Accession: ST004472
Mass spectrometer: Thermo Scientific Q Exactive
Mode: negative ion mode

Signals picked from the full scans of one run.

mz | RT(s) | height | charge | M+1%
116.050 | 540 | 4.4e5 | 1 | 17
261.041 | 540 | 2.2e5 | - | -
142.066 | 540 | 1.4e5 | - | -
239.059 | 540 | 1.6e5 | - | -
119.947 | 541 | 4.7e5 | - | -
222.030 | 541 | 3.2e5 | - | -
329.151 | 541 | 1.8e5 | 1 | 30
351.132 | 541 | 1.5e5 | - | -
259.129 | 541 | 1.3e5 | - | -
94.980 | 541 | 5.0e5 | - | -
134.047 | 541 | 5.0e5 | - | -
158.061 | 541 | 3.4e5 | - | -
285.085 | 541 | 1.6e5 | - | -
121.944 | 541 | 1.6e5 | - | -
92.975 | 541 | 1.5e5 | - | -
202.990 | 541 | 1.4e5 | - | -
72.009 | 541 | 1.1e5 | - | -
92.928 | 542 | 3.6e5 | - | -
119.050 | 542 | 1.7e5 | - | -
260.059 | 542 | 3.9e5 | - | -
200.048 | 542 | 2.7e5 | - | -
368.161 | 542 | 1.7e5 | - | -
210.931 | 542 | 1.6e5 | - | -
268.997 | 542 | 1.3e5 | - | -
305.017 | 542 | 1.2e5 | - | -
165.068 | 542 | 3.8e5 | - | -
88.040 | 542 | 2.9e5 | - | -
217.998 | 542 | 2.6e5 | - | -
218.209 | 543 | 2.1e5 | - | -
123.902 | 543 | 1.4e5 | - | -
72.009 | 543 | 1.2e5 | - | -
115.040 | 543 | 3.9e5 | - | -
94.925 | 543 | 2.8e5 | - | -
249.049 | 543 | 1.2e5 | - | -
174.077 | 543 | 1.1e5 | - | -
105.989 | 543 | 5.4e5 | - | -
255.118 | 543 | 4.4e5 | - | -
129.019 | 543 | 4.0e5 | - | -
218.000 | 543 | 3.5e5 | - | -
117.019 | 543 | 2.9e5 | - | -
74.024 | 544 | 1.8e5 | - | -
218.205 | 545 | 3.3e5 | 1 | 10
93.046 | 545 | 3.1e5 | - | -
356.098 | 545 | 1.3e5 | - | -
252.108 | 545 | 1.3e5 | - | -
249.097 | 545 | 4.5e5 | - | -
218.208 | 545 | 3.0e5 | 1 | 11
118.066 | 545 | 1.5e5 | - | -
74.024 | 545 | 2.4e5 | - | -
94.980 | 546 | 5.0e5 | - | -
98.024 | 546 | 3.1e5 | - | -
379.171 | 546 | 2.5e5 | 1 | 18
218.203 | 546 | 1.7e5 | - | -
302.106 | 546 | 6.4e5 | - | -
105.989 | 546 | 5.7e5 | - | -
284.095 | 546 | 1.6e5 | - | -
100.004 | 546 | 1.2e5 | - | -
74.024 | 546 | 3.0e5 | - | -
92.928 | 547 | 3.4e5 | - | -
271.047 | 547 | 2.8e5 | - | -
152.995 | 547 | 2.4e5 | - | -
200.023 | 547 | 2.0e5 | - | -
164.137 | 547 | 6.8e5 | - | -
93.046 | 547 | 5.0e5 | - | -
231.017 | 547 | 3.4e5 | - | -
164.006 | 548 | 8.8e5 | - | -
137.035 | 548 | 8.1e5 | - | -
94.980 | 548 | 5.6e5 | - | -
161.065 | 548 | 4.8e5 | 1 | 11
295.166 | 548 | 1.3e5 | - | -
144.045 | 548 | 2.0e5 | - | -
260.023 | 548 | 1.7e5 | - | -
74.024 | 549 | 3.1e5 | - | -
167.013 | 549 | 2.9e5 | - | -
115.040 | 550 | 3.7e5 | - | -
129.019 | 550 | 3.4e5 | - | -
124.984 | 550 | 2.2e5 | - | -
164.835 | 550 | 1.6e5 | - | -
71.013 | 550 | 1.3e5 | - | -
165.022 | 550 | 1.2e5 | - | -
317.148 | 551 | 2.0e5 | - | -
85.999 | 551 | 6.1e5 | - | -
173.004 | 551 | 4.1e5 | - | -
162.839 | 551 | 4.0e5 | - | -
209.949 | 551 | 3.8e5 | 1 | 15
215.103 | 551 | 3.8e5 | - | -
131.137 | 551 | 1.2e5 | - | -
336.148 | 551 | 1.1e5 | - | -
208.934 | 552 | 3.2e5 | - | -
272.099 | 552 | 3.1e5 | - | -
150.055 | 552 | 1.6e5 | - | -
278.000 | 552 | 1.5e5 | - | -
176.980 | 552 | 1.2e5 | - | -
250.981 | 552 | 1.2e5 | - | -
140.963 | 552 | 1.1e5 | - | -
215.064 | 552 | 1.4e5 | - | -
160.842 | 552 | 3.9e5 | - | -
175.001 | 552 | 1.7e5 | - | -
172.957 | 552 | 1.5e5 | - | -
74.024 | 553 | 4.7e5 | - | -
224.165 | 553 | 4.1e5 | - | -
203.023 | 553 | 3.9e5 | - | -
202.025 | 553 | 2.9e5 | - | -
235.953 | 553 | 2.3e5 | - | -
87.020 | 553 | 1.7e5 | - | -
180.981 | 553 | 1.7e5 | - | -
286.088 | 553 | 1.3e5 | - | -
250.111 | 553 | 6.3e5 | - | -
94.980 | 553 | 6.1e5 | - | -
83.025 | 553 | 4.4e5 | - | -
217.003 | 553 | 4.2e5 | - | -
168.066 | 553 | 3.4e5 | 1 | 11
215.014 | 553 | 1.2e5 | - | -
138.019 | 554 | 4.5e5 | - | -
167.065 | 554 | 1.2e5 | - | -
585.208 | 554 | 3.9e5 | - | -
321.130 | 554 | 1.7e5 | - | -
173.009 | 555 | 2.6e5 | - | -
587.215 | 555 | 2.2e5 | - | -
322.114 | 555 | 1.7e5 | - | -
190.035 | 555 | 2.8e5 | - | -
236.004 | 555 | 1.5e5 | - | -
111.008 | 555 | 1.4e5 | - | -
95.025 | 555 | 1.1e5 | - | -
226.012 | 555 | 3.6e5 | - | -
191.019 | 555 | 3.1e5 | - | -
586.212 | 555 | 1.6e5 | - | -
147.030 | 555 | 1.2e5 | - | -
583.201 | 556 | 3.9e5 | 1 | 40
322.068 | 556 | 2.7e5 | - | -
199.055 | 556 | 2.4e5 | - | -
253.031 | 556 | 2.1e5 | - | -
114.019 | 556 | 1.3e5 | - | -
196.061 | 557 | 5.0e5 | 1 | 11
142.998 | 557 | 4.3e5 | - | -
145.025 | 557 | 2.4e5 | - | -
181.045 | 557 | 2.2e5 | - | -
139.051 | 557 | 2.1e5 | - | -
228.009 | 557 | 1.3e5 | - | -
78.959 | 557 | 1.2e5 | - | -
87.008 | 557 | 2.6e5 | - | -
217.083 | 557 | 1.8e5 | - | -
340.113 | 557 | 1.4e5 | - | -
194.057 | 557 | 1.2e5 | - | -
261.028 | 557 | 5.3e5 | 1 | 8
102.019 | 557 | 3.4e5 | - | -
259.119 | 557 | 1.9e5 | - | -
313.086 | 557 | 1.7e5 | - | -
497.171 | 557 | 1.2e5 | - | -
82.029 | 557 | 1.1e5 | - | -
196.072 | 557 | 6.0e5 | - | -
130.132 | 557 | 3.5e5 | - | -
344.098 | 557 | 3.2e5 | - | -
206.049 | 557 | 2.7e5 | - | -
250.067 | 557 | 2.0e5 | - | -
96.960 | 557 | 1.9e5 | - | -
265.032 | 557 | 1.3e5 | - | -
157.086 | 557 | 1.1e5 | - | -
350.118 | 557 | 1.1e5 | - | -
173.081 | 558 | 5.7e5 | - | -
108.029 | 558 | 5.1e5 | - | -
103.003 | 558 | 1.6e5 | - | -
475.189 | 558 | 1.6e5 | - | -
77.015 | 558 | 1.5e5 | - | -
131.035 | 558 | 1.4e5 | - | -
304.033 | 558 | 1.4e5 | - | -
675.095 | 558 | 1.4e5 | - | -
143.071 | 558 | 1.2e5 | - | -
224.067 | 558 | 1.1e5 | - | -
105.019 | 558 | 6.1e5 | - | -
173.093 | 558 | 4.5e5 | - | -
221.066 | 558 | 4.0e5 | - | -
115.040 | 558 | 3.6e5 | - | -
158.020 | 558 | 3.1e5 | - | -
88.004 | 558 | 3.1e5 | - | -
215.067 | 558 | 2.6e5 | - | -
139.043 | 558 | 2.4e5 | - | -
274.111 | 558 | 2.0e5 | - | -
294.094 | 558 | 1.9e5 | - | -
286.140 | 558 | 1.9e5 | - | -
132.030 | 558 | 1.5e5 | - | -
197.082 | 558 | 1.5e5 | - | -
145.014 | 558 | 1.4e5 | - | -
333.043 | 558 | 1.4e5 | - | -
165.040 | 558 | 1.4e5 | - | -
203.067 | 558 | 1.4e5 | - | -
454.197 | 558 | 1.2e5 | - | -
238.089 | 558 | 1.2e5 | - | -
259.073 | 558 | 1.1e5 | - | -
350.109 | 558 | 7.3e5 | 1 | 16
126.019 | 558 | 4.0e5 | - | -
227.086 | 558 | 3.4e5 | - | -
317.048 | 558 | 2.9e5 | - | -
171.066 | 558 | 2.3e5 | - | -
295.049 | 558 | 2.2e5 | - | -
177.040 | 558 | 1.5e5 | - | -
319.094 | 558 | 1.5e5 | - | -
190.051 | 558 | 1.1e5 | - | -
135.029 | 559 | 4.9e5 | - | -
187.097 | 559 | 4.0e5 | - | -
279.094 | 559 | 3.5e5 | - | -
99.045 | 559 | 3.1e5 | - | -
306.040 | 559 | 2.8e5 | - | -
230.103 | 559 | 1.3e5 | - | -
575.142 | 559 | 1.3e5 | - | -
159.066 | 559 | 1.2e5 | - | -
523.073 | 559 | 1.2e5 | - | -
260.035 | 559 | 1.1e5 | - | -
165.019 | 559 | 8.9e5 | - | -
181.028 | 559 | 2.6e5 | - | -
87.045 | 559 | 2.2e5 | - | -
158.939 | 559 | 1.7e5 | - | -
206.030 | 559 | 1.6e5 | - | -
201.113 | 559 | 1.4e5 | - | -
287.034 | 559 | 1.2e5 | - | -
145.050 | 560 | 2.8e5 | - | -
139.043 | 560 | 2.3e5 | - | -
130.051 | 560 | 2.0e5 | - | -
112.040 | 560 | 1.4e5 | - | -
199.969 | 560 | 7.8e5 | - | -
254.015 | 560 | 6.8e5 | - | -
72.993 | 560 | 1.3e5 | - | -
227.067 | 560 | 1.1e5 | - | -
236.972 | 560 | 1.3e5 | - | -
127.076 | 561 | 1.2e5 | - | -
73.029 | 561 | 4.1e5 | - | -
117.928 | 562 | 1.2e5 | - | -
156.001 | 562 | 1.1e5 | - | -
99.926 | 562 | 1.3e5 | - | -
106.041 | 562 | 1.1e5 | - | -
135.894 | 563 | 7.1e5 | - | -
132.900 | 563 | 2.9e5 | - | -
76.970 | 563 | 1.7e5 | - | -
73.029 | 563 | 4.3e5 | - | -
143.107 | 563 | 3.4e5 | - | -
115.076 | 563 | 3.0e5 | - | -
124.984 | 564 | 1.8e5 | - | -
85.999 | 565 | 4.4e5 | - | -
106.041 | 565 | 1.5e5 | - | -
194.905 | 565 | 1.9e5 | - | -
155.035 | 566 | 1.7e5 | - | -
85.999 | 567 | 4.7e5 | - | -
101.061 | 567 | 3.2e5 | - | -
127.051 | 567 | 1.4e5 | - | -
227.999 | 567 | 1.4e5 | - | -
106.041 | 568 | 2.6e5 | - | -
155.046 | 568 | 1.3e5 | - | -
92.928 | 568 | 4.9e5 | - | -
173.056 | 569 | 7.0e5 | - | -
256.236 | 569 | 1.3e5 | - | -
94.925 | 569 | 3.7e5 | - | -
233.016 | 569 | 2.4e5 | - | -
85.999 | 570 | 4.7e5 | - | -
131.043 | 570 | 2.7e5 | - | -
170.079 | 570 | 1.5e5 | - | -
357.109 | 571 | 2.3e5 | - | -
89.024 | 571 | 7.3e5 | - | -
188.045 | 571 | 6.0e5 | - | -
283.264 | 571 | 3.3e5 | - | -
73.029 | 572 | 4.7e5 | - | -
406.166 | 572 | 1.2e5 | - | -
242.078 | 572 | 3.8e5 | - | -
132.093 | 572 | 6.3e5 | - | -
119.947 | 572 | 4.9e5 | - | -
87.045 | 572 | 2.1e5 | - | -
227.201 | 572 | 1.2e5 | - | -
173.004 | 573 | 6.6e5 | - | -
228.993 | 573 | 5.4e5 | - | -
175.001 | 573 | 2.4e5 | - | -
261.054 | 573 | 2.0e5 | - | -
190.042 | 573 | 1.9e5 | - | -
157.908 | 573 | 1.1e5 | - | -
257.819 | 573 | 8.9e5 | - | -
255.822 | 573 | 7.7e5 | - | -
92.928 | 573 | 7.3e5 | - | -
182.929 | 573 | 6.9e5 | 1 | 12
94.925 | 573 | 4.6e5 | - | -
153.868 | 573 | 4.6e5 | - | -
201.802 | 573 | 3.8e5 | - | -
155.865 | 573 | 3.2e5 | - | -
225.025 | 573 | 3.2e5 | - | -
259.816 | 573 | 3.1e5 | - | -
223.028 | 573 | 3.1e5 | - | -
166.064 | 573 | 2.6e5 | - | -
128.999 | 573 | 2.5e5 | - | -
158.846 | 573 | 2.4e5 | - | -
329.152 | 573 | 2.0e5 | - | -
156.018 | 573 | 1.9e5 | - | -
130.995 | 573 | 1.9e5 | - | -
155.911 | 573 | 1.7e5 | - | -
187.860 | 573 | 1.5e5 | - | -
278.054 | 573 | 1.4e5 | - | -
70.946 | 573 | 1.3e5 | - | -
319.055 | 573 | 1.3e5 | - | -
250.047 | 573 | 1.2e5 | - | -
72.943 | 573 | 1.2e5 | - | -
97.965 | 573 | 1.2e5 | - | -
254.079 | 573 | 1.1e5 | - | -
232.975 | 573 | 1.1e5 | - | -
262.185 | 573 | 1.3e5 | - | -
89.024 | 574 | 7.9e5 | - | -
85.999 | 574 | 4.4e5 | - | -
130.957 | 574 | 1.3e5 | - | -
157.123 | 574 | 4.7e5 | - | -
228.064 | 574 | 1.5e5 | - | -
236.105 | 574 | 1.3e5 | - | -
261.181 | 575 | 8.5e5 | - | -
120.016 | 575 | 1.3e5 | - | -
373.172 | 575 | 1.1e5 | - | -
96.969 | 575 | 2.6e5 | - | -
131.139 | 575 | 2.4e5 | - | -
131.041 | 575 | 3.1e5 | - | -
199.170 | 575 | 1.9e5 | - | -
268.122 | 576 | 3.8e5 | - | -
76.970 | 576 | 1.6e5 | - | -
106.041 | 576 | 1.8e5 | - | -
213.093 | 576 | 1.8e5 | - | -
250.111 | 577 | 1.7e5 | - | -
379.030 | 577 | 1.2e5 | - | -
98.967 | 577 | 1.1e5 | - | -
73.029 | 578 | 4.8e5 | - | -
344.057 | 578 | 1.2e5 | - | -
131.139 | 578 | 2.4e5 | - | -
254.089 | 578 | 1.1e5 | - | -
92.928 | 579 | 6.0e5 | - | -
299.137 | 579 | 1.1e5 | - | -
265.074 | 579 | 1.8e5 | - | -
121.944 | 579 | 1.7e5 | - | -
227.078 | 579 | 1.2e5 | - | -
89.024 | 579 | 7.1e5 | - | -
76.970 | 579 | 1.7e5 | - | -
343.053 | 580 | 7.0e5 | - | -
208.934 | 580 | 2.2e5 | - | -
221.989 | 580 | 8.0e5 | - | -
255.232 | 580 | 6.4e5 | - | -
119.947 | 580 | 4.6e5 | - | -
301.120 | 581 | 1.1e5 | - | -
92.928 | 582 | 5.4e5 | - | -
236.078 | 582 | 1.1e5 | - | -
119.947 | 582 | 4.1e5 | - | -
211.946 | 584 | 2.5e5 | - | -
224.165 | 584 | 1.3e5 | - | -
210.949 | 584 | 2.3e5 | 1 | 17
267.090 | 584 | 1.3e5 | - | -
205.049 | 584 | 1.2e5 | - | -
131.139 | 585 | 2.1e5 | - | -
167.021 | 586 | 2.9e5 | - | -
101.060 | 587 | 3.0e5 | - | -
85.029 | 587 | 1.1e5 | - | -
282.084 | 588 | 4.4e5 | - | -
96.969 | 588 | 1.9e5 | - | -
350.109 | 589 | 3.2e5 | - | -
294.179 | 589 | 2.6e5 | - | -
76.970 | 589 | 1.2e5 | - | -
124.051 | 590 | 1.9e5 | - | -
164.058 | 590 | 1.3e5 | - | -
181.966 | 590 | 4.2e5 | - | -
183.963 | 590 | 1.4e5 | - | -
235.953 | 590 | 1.1e5 | - | -
156.030 | 591 | 2.3e5 | - | -
258.055 | 591 | 2.0e5 | - | -
140.035 | 591 | 3.8e5 | - | -
112.040 | 591 | 2.1e5 | - | -
184.025 | 591 | 2.0e5 | - | -
96.045 | 591 | 1.5e5 | - | -
328.962 | 591 | 1.1e5 | - | -
124.052 | 592 | 4.2e5 | - | -
418.000 | 592 | 1.6e5 | - | -
106.041 | 593 | 1.2e5 | - | -
123.963 | 593 | 5.4e5 | - | -
123.962 | 594 | 4.8e5 | - | -
83.025 | 594 | 3.6e5 | - | -
131.138 | 594 | 1.5e5 | - | -
272.999 | 594 | 1.3e5 | - | -
124.051 | 594 | 6.9e5 | - | -
646.047 | 594 | 1.1e5 | - | -
131.043 | 595 | 1.3e5 | - | -
130.051 | 595 | 1.5e5 | - | -
123.963 | 596 | 8.1e5 | 1 | 2
521.032 | 596 | 2.0e5 | - | -
499.050 | 597 | 3.3e5 | - | -
124.051 | 597 | 8.8e5 | - | -
115.040 | 597 | 3.6e5 | - | -
81.953 | 598 | 1.3e5 | - | -
129.092 | 599 | 1.9e5 | - | -
138.019 | 599 | 4.3e5 | - | -
150.022 | 599 | 1.6e5 | - | -
624.065 | 600 | 1.3e5 | - | -
187.003 | 601 | 2.1e5 | - | -
251.017 | 601 | 2.0e5 | - | -
125.006 | 601 | 5.3e5 | - | -
125.004 | 601 | 2.5e5 | - | -
277.083 | 601 | 2.1e5 | - | -
106.981 | 601 | 1.6e5 | - | -
129.055 | 602 | 3.1e5 | - | -
83.025 | 603 | 4.2e5 | - | -
106.041 | 603 | 1.5e5 | - | -
162.839 | 603 | 8.8e5 | - | -
160.841 | 603 | 8.0e5 | - | -
164.836 | 603 | 2.9e5 | - | -
